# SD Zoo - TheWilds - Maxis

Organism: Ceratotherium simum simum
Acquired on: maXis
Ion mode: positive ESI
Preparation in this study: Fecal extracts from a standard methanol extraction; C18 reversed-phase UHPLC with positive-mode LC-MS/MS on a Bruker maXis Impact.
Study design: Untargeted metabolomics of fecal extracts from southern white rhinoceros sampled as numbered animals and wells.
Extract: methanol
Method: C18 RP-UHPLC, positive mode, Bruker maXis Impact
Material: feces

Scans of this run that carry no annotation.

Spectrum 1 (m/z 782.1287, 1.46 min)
143.073	3
144.082	100
145.086	17
161.108	26
622.029	21
623.031	5

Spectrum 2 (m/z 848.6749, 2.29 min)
89.073	7
110.068	5
111.045	16
129.055	17
146.084	18
147.088	7
155.088	6
171.065	29
189.076	16
204.087	18
205.094	7
217.119	100
218.121	7
237.077	5
283.135	9
343.157	5
407.170	11
639.271	13

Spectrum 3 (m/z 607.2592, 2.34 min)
128.071	16
140.070	88
199.106	21
211.111	13
213.086	21
221.092	15
239.103	27
241.084	14
249.087	20
257.114	100
258.117	13
267.098	70
268.100	17
275.128	29
338.136	32
374.155	12
384.179	11
501.226	15

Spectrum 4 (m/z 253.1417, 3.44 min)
80.052	11
105.070	14
108.046	27
120.047	43
123.081	13
131.006	13
135.080	13
136.040	100
137.096	17
145.065	11
147.082	12
148.041	46
163.113	12
167.088	14
195.084	12
218.073	11
227.081	17
236.083	19

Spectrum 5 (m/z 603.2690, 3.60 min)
137.057	4
149.059	4
227.061	38
238.113	5
245.071	27
246.070	6
263.082	65
264.089	9
265.103	4
267.074	4
281.093	9
343.091	4
387.081	4
402.176	4
415.163	100
416.169	21
419.157	4
433.174	9

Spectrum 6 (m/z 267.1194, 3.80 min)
81.071	10
105.071	11
119.085	14
121.063	8
121.101	12
131.085	19
145.103	21
147.045	10
147.083	8
147.117	11
149.097	8
159.117	19
163.112	41
165.056	100
175.113	43
203.107	47
210.062	8
211.061	31

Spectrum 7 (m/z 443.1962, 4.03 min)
185.049	4
203.059	5
223.067	13
241.076	55
242.079	7
259.087	100
260.091	11
277.097	100
278.099	8
295.109	6
302.199	4
443.198	11

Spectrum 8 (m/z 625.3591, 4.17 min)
344.173	6
393.972	3
468.251	13
469.253	6
477.991	5
540.006	15
541.009	4
558.018	5
593.335	11
594.337	4
622.029	100
623.032	24

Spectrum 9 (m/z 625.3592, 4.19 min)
344.174	5
468.251	14
469.254	5
477.991	4
540.009	11
558.017	4
593.335	11
594.335	4
622.029	100
623.031	24

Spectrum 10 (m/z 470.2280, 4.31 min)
137.059	5
145.100	4
157.099	5
158.122	5
173.132	7
180.104	6
243.063	7
251.180	6
271.116	5
281.141	7
303.164	4
305.227	6
323.111	5
345.146	100
346.151	21
346.215	4
347.150	5
468.246	10

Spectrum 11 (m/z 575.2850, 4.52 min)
123.041	10
138.065	8
140.072	81
148.075	70
241.172	16
269.133	8
287.140	100
288.143	32
289.153	48
290.155	11
311.142	7
346.190	8
392.196	7
434.209	25
435.214	32
436.208	8
541.278	10
575.293	17

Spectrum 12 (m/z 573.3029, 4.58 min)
148.077	11
230.226	7
239.156	11
241.168	10
243.186	22
254.175	7
255.186	100
256.193	9
268.162	9
269.129	7
287.136	9
389.250	7
494.399	21
512.406	19
513.410	6
555.298	16
556.297	13
573.311	22

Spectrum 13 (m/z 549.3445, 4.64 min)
299.177	46
300.184	100
301.188	22
424.263	12
425.268	18
426.271	6
549.344	28

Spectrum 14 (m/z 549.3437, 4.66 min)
123.045	4
299.177	40
300.184	100
301.190	20
302.194	4
424.262	13
425.264	18
426.278	11
547.293	3
547.363	4
549.344	40

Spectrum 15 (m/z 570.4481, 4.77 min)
142.123	19
244.240	23
249.108	10
311.137	11
314.245	17
323.145	12
359.177	24
371.201	17
389.210	13
432.190	29
433.199	30
434.208	13
446.206	20
447.212	11
539.264	10
552.435	37
553.450	13
570.448	100

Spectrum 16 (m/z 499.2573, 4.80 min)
137.059	3
181.085	5
251.097	5
251.125	3
257.105	4
269.107	45
270.109	5
273.112	6
287.117	69
288.122	9
305.128	100
306.131	16
323.137	13
386.272	8
404.283	3
497.263	4
499.258	17

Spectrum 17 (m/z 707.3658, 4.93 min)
137.062	6
197.082	7
292.122	6
325.168	8
331.099	5
351.170	5
457.199	14
470.267	8
522.257	7
582.285	38
583.285	15
584.291	8
592.216	6
707.365	100

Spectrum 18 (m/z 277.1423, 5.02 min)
123.081	6
171.035	11
173.052	19
201.047	100
202.051	11
219.057	74

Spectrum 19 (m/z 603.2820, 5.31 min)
137.060	7
253.144	5
257.172	6
283.147	4
309.131	4
339.142	4
365.195	5
412.227	4
427.219	5
473.225	5
478.134	7
513.248	7
575.287	13
577.304	10
578.302	5
585.275	7
601.323	5
603.283	100

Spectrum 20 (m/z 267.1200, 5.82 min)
67.057	6
149.016	6
180.077	6
207.066	8
223.086	11
224.073	6
225.077	8
235.087	29
237.059	6
251.080	10
252.090	100
253.097	10
265.268	6

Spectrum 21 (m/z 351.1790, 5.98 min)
95.087	6
112.992	6
137.097	6
149.061	5
149.097	5
235.096	9
293.134	11
349.198	100

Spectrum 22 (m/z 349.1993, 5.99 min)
107.088	7
109.102	5
149.011	5
349.201	100

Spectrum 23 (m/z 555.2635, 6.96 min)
464.227	5
465.228	10
509.258	3
523.271	8
525.285	4
535.272	4
537.247	5
552.268	14
553.282	100
555.261	61

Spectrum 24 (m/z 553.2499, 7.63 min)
123.044	15
195.101	13
197.082	10
235.128	11
237.108	11
311.148	12
463.258	12
478.240	21
481.263	23
482.270	18
509.258	52
510.224	24
510.257	31
523.273	11
525.250	33
526.256	32
536.239	10
551.266	100

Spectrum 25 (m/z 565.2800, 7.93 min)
85.030	2
123.042	4
193.083	3
195.097	2
251.090	4
251.123	4
267.116	3
343.223	2
493.299	3
507.248	3
510.227	3
521.261	2
523.271	3
524.241	3
534.272	2
539.268	3
563.288	3
565.280	100

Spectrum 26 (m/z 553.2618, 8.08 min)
123.043	15
123.080	8
137.060	8
179.067	18
181.089	10
195.101	7
235.133	10
237.112	16
251.123	8
277.150	7
293.141	9
295.120	8
295.147	7
311.149	7
323.147	9
452.231	14
551.266	43
553.255	100

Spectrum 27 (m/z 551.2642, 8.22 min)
123.044	14
179.067	7
181.085	9
197.075	6
209.079	13
211.090	7
225.077	7
235.133	7
237.110	9
249.112	6
251.126	9
277.183	8
281.146	8
295.154	13
423.233	7
523.268	6
549.265	7
551.268	100

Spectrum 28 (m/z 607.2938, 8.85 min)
123.042	3
181.082	3
195.099	5
197.077	5
209.079	5
211.095	5
237.110	5
255.120	3
293.131	4
323.149	4
325.165	3
351.178	3
381.181	3
547.271	22
548.278	9
549.283	4
605.335	4
607.294	100

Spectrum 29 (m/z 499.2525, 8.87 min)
123.043	64
137.059	19
179.069	35
181.085	59
193.085	39
195.099	41
209.081	15
223.094	24
235.131	21
237.111	100
239.124	16
251.128	26
269.139	15
295.151	36
309.165	21
311.148	23
325.161	24
497.267	25

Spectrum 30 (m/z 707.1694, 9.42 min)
123.042	10
137.058	7
181.084	8
193.083	6
197.081	6
209.080	5
237.109	12
249.112	4
269.134	5
295.114	4
311.144	5
327.145	6
335.216	4
351.181	7
357.073	5
705.338	7
705.399	5
707.170	100

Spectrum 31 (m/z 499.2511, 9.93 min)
123.042	72
137.058	39
177.088	26
179.068	35
181.084	63
195.100	52
197.077	31
223.097	22
235.131	26
237.110	100
251.126	40
255.120	21
267.122	19
295.152	42
309.167	28
311.146	19
497.271	23
499.249	29

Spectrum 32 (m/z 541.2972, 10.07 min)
123.043	63
137.058	29
179.070	25
179.106	25
181.083	74
193.085	25
195.100	35
197.078	26
209.080	44
223.095	22
235.133	33
237.110	100
251.127	32
267.119	27
295.152	85
353.194	27
539.288	35
541.291	22

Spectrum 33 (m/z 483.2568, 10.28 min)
123.042	64
137.058	18
179.069	35
181.085	30
193.086	25
195.099	39
209.082	26
223.094	25
235.131	19
237.111	100
251.126	26
293.138	23
295.153	52
351.178	16
353.194	27
481.239	17
481.278	19
483.256	25

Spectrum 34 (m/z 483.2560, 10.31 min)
121.063	15
123.043	53
137.057	22
177.089	19
179.068	36
181.084	37
193.084	27
195.100	29
209.078	16
223.098	15
235.131	30
237.110	100
251.127	14
253.143	19
295.152	46
481.237	18
481.271	24
483.258	22

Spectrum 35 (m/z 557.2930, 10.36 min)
123.043	78
137.058	33
179.069	31
181.084	43
193.084	25
195.100	51
197.080	25
223.095	33
237.111	100
251.124	29
267.121	29
295.155	55
309.169	23
311.149	37
351.177	24
367.173	23
555.308	23
557.292	24

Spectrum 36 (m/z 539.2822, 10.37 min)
123.042	55
137.058	24
179.069	27
181.084	45
193.084	41
195.100	46
223.095	23
237.110	100
251.126	34
282.281	19
293.140	22
295.155	64
309.166	24
311.146	19
351.181	39
353.195	23
537.294	25
539.281	36

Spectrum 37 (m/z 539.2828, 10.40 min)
123.042	40
137.058	21
179.068	36
179.106	24
181.085	41
193.085	31
195.099	50
209.080	33
223.095	27
235.132	47
237.110	100
251.126	30
282.280	28
293.141	28
295.152	77
309.167	31
351.177	20
537.301	25

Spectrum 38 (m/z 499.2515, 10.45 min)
123.042	87
137.059	40
179.067	51
181.084	48
193.085	20
195.099	35
197.079	28
209.078	21
223.093	35
235.132	32
237.111	100
251.125	43
253.105	24
295.151	45
309.166	28
311.145	24
497.274	26
499.254	26

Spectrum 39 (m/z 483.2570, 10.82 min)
123.043	68
137.058	16
179.069	28
181.082	33
193.083	18
195.100	46
209.081	24
223.093	17
235.132	20
237.110	100
251.126	22
253.104	15
293.138	14
293.173	13
295.152	56
351.178	21
353.194	20
481.245	20

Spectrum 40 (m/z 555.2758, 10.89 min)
123.043	100
137.058	42
158.967	37
179.068	27
181.084	75
193.085	42
195.100	82
197.078	48
209.080	26
216.923	29
223.095	33
235.133	32
237.110	99
251.126	63
295.152	73
311.148	33
351.177	27
553.299	41

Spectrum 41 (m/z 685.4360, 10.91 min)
123.043	4
137.057	4
181.085	3
193.085	2
195.101	3
197.079	3
226.950	2
237.111	6
251.124	2
255.120	3
267.121	3
295.150	3
311.147	2
323.149	3
369.188	3
381.186	3
385.184	3
685.435	100

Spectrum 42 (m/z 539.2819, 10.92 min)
123.042	77
179.069	28
181.084	55
193.083	42
195.100	35
200.952	25
209.081	25
223.092	27
235.131	56
237.111	100
251.125	53
253.141	27
267.121	29
282.280	25
293.139	30
295.152	64
537.269	28
539.282	46

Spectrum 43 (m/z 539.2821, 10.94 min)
123.043	62
137.058	29
181.085	53
193.082	29
195.099	58
197.079	26
209.079	33
223.096	24
237.110	100
251.124	37
282.280	28
295.153	64
307.152	22
351.177	27
353.196	24
537.263	31
537.296	25
539.284	36

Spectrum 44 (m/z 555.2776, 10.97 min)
123.043	98
137.057	36
158.966	36
181.084	57
193.085	31
195.101	74
197.080	44
209.082	37
221.115	34
226.952	35
235.132	41
237.111	100
251.126	51
295.152	71
309.168	38
311.150	43
325.164	36
553.299	39

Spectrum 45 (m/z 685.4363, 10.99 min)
123.044	1
137.057	1
163.075	1
179.066	1
181.085	1
195.102	1
197.079	1
209.081	1
226.954	1
237.111	1
251.124	1
269.136	1
295.151	1
323.150	1
369.190	1
381.190	1
385.184	1
685.436	100

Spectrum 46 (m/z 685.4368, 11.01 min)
123.043	2
137.057	1
181.086	1
193.084	1
195.099	1
197.078	1
209.078	1
216.924	1
226.955	1
237.111	2
251.127	1
255.121	1
295.152	1
311.146	1
323.148	1
369.185	1
381.190	1
685.436	100

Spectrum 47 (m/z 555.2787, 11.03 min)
123.043	73
137.058	33
158.966	25
177.092	25
179.069	29
181.085	42
193.084	24
195.101	63
197.079	36
209.079	39
221.115	24
235.131	33
237.111	100
251.127	39
295.152	59
309.166	24
311.147	47
553.298	44

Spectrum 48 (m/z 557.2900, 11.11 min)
123.043	92
137.059	37
158.964	43
179.068	33
181.084	80
193.085	34
195.100	62
197.079	48
209.078	37
235.130	33
237.110	100
251.125	36
293.136	30
295.155	68
309.170	36
311.148	59
555.314	31
557.293	35

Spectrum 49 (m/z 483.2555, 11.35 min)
123.042	59
137.060	20
177.090	25
179.068	47
181.084	37
193.086	28
195.101	46
223.095	25
235.131	30
237.111	100
251.127	17
279.121	18
293.136	30
295.152	65
351.179	21
481.241	26
481.278	27
483.256	26

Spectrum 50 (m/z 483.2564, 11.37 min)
123.042	69
137.057	34
177.089	25
179.070	40
181.085	44
193.084	25
195.100	48
209.080	25
235.132	30
237.110	100
251.126	26
277.142	22
293.136	21
295.152	60
351.178	21
481.236	21
481.274	31
483.255	29

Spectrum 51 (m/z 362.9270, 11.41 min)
90.978	100
123.042	21
147.081	11
158.965	42
179.071	16
193.085	38
197.081	11
223.095	17
226.953	20
235.096	19
237.109	20
249.112	13
295.117	24
295.155	14
305.135	11
307.151	18
361.146	12
361.234	20

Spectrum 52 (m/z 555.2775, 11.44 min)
123.042	100
137.059	27
158.966	36
179.070	30
181.083	56
193.086	42
195.101	69
209.079	33
223.095	37
226.950	27
235.129	27
237.110	98
251.127	42
255.120	28
267.121	30
295.152	65
309.167	40
365.193	30

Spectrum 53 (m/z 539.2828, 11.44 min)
123.042	53
137.058	24
179.105	26
181.087	39
193.084	28
195.100	46
197.080	24
200.955	26
209.081	30
235.129	31
237.110	86
281.293	24
282.281	100
283.283	29
293.134	24
295.152	70
309.169	24
539.286	27

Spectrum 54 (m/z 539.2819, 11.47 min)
123.043	67
137.058	30
177.091	28
179.068	26
181.084	45
195.099	37
200.952	23
209.081	26
223.094	27
235.131	27
237.110	80
251.127	30
282.280	100
283.285	35
295.153	55
299.306	24
537.278	24
539.284	31

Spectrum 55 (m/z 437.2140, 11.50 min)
123.042	55
177.089	24
179.066	35
193.083	73
195.099	35
209.078	51
235.130	38
237.110	100
249.109	26
251.126	34
265.105	21
267.121	46
295.152	24
307.153	24
309.137	23
379.175	23
435.220	28
437.210	46

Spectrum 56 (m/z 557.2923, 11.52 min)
123.043	100
137.058	41
158.964	32
179.069	29
181.084	81
193.084	32
195.099	41
197.078	30
209.079	23
226.950	27
235.131	26
237.110	98
251.125	33
255.121	26
295.152	50
309.168	28
311.147	39
557.288	35

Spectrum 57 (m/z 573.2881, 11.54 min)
123.042	100
137.057	32
179.068	24
181.082	39
183.063	20
193.085	29
195.100	49
197.079	51
209.078	24
223.092	27
237.108	40
255.122	23
267.122	20
269.138	21
295.152	29
311.146	30
323.149	21
571.296	23

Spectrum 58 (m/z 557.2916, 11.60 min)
123.043	93
137.059	27
158.965	32
179.069	38
181.085	55
195.100	71
197.080	52
216.924	30
226.953	29
237.111	100
251.125	31
253.107	34
255.120	27
295.154	87
311.147	41
351.177	31
555.273	33
557.292	29

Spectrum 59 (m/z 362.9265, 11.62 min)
90.978	100
123.043	8
158.964	59
179.069	18
191.069	13
193.084	25
195.098	16
209.080	8
226.952	25
237.113	28
277.141	10
291.118	9
293.142	9
295.116	22
307.151	25
361.151	12
361.239	21
361.272	12

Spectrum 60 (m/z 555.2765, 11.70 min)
90.978	26
123.043	100
137.058	31
177.087	27
179.069	42
179.105	30
181.084	42
193.085	35
195.099	49
197.077	35
209.078	49
221.115	29
235.130	47
237.111	91
251.128	43
295.151	61
553.300	34
555.280	30

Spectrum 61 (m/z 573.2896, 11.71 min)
123.043	65
137.058	29
179.068	27
181.084	66
195.101	40
197.079	54
211.093	28
223.097	21
237.110	100
251.128	27
253.103	21
255.121	21
267.121	23
269.138	30
295.155	43
309.167	32
311.146	30
327.141	23

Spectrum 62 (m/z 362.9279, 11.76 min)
90.978	100
121.062	12
123.043	14
158.965	68
179.069	25
191.067	12
193.084	30
195.101	12
226.952	22
237.111	28
295.117	16
295.148	13
305.139	23
307.153	22
361.159	16
361.201	12
361.234	21
361.270	13

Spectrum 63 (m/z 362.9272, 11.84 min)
90.978	100
123.042	21
158.964	70
179.069	18
191.068	18
195.098	18
226.951	27
237.114	21
251.088	14
295.152	16
305.140	31
305.209	15
307.116	18
307.150	28
361.157	16
361.199	17
361.237	23
361.275	17

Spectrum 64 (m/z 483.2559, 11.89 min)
123.044	65
137.058	29
177.089	21
179.069	29
181.084	42
195.100	35
197.079	23
209.080	21
209.116	24
223.095	21
235.130	34
237.110	100
295.153	67
351.178	23
353.193	27
481.243	23
481.272	22
483.255	27

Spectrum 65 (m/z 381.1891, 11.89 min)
121.062	21
123.042	56
137.058	32
177.091	21
179.069	29
181.085	19
193.084	54
195.098	62
209.080	100
223.094	33
235.133	22
237.111	64
251.092	17
251.130	20
321.131	31
323.145	34
379.175	27
381.185	52

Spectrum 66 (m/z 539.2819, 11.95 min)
123.042	56
177.092	29
179.070	38
181.085	48
193.085	29
195.101	51
197.079	28
221.117	29
235.132	44
237.112	100
251.126	27
277.141	29
282.278	28
295.152	66
351.180	45
537.261	34
537.309	25
539.283	40

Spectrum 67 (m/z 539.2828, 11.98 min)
123.042	50
179.069	33
179.107	25
181.086	45
193.085	35
195.099	39
200.953	29
209.078	22
235.132	39
237.111	100
238.117	20
251.127	38
295.154	72
351.182	26
353.195	21
409.221	26
537.271	28
539.286	49
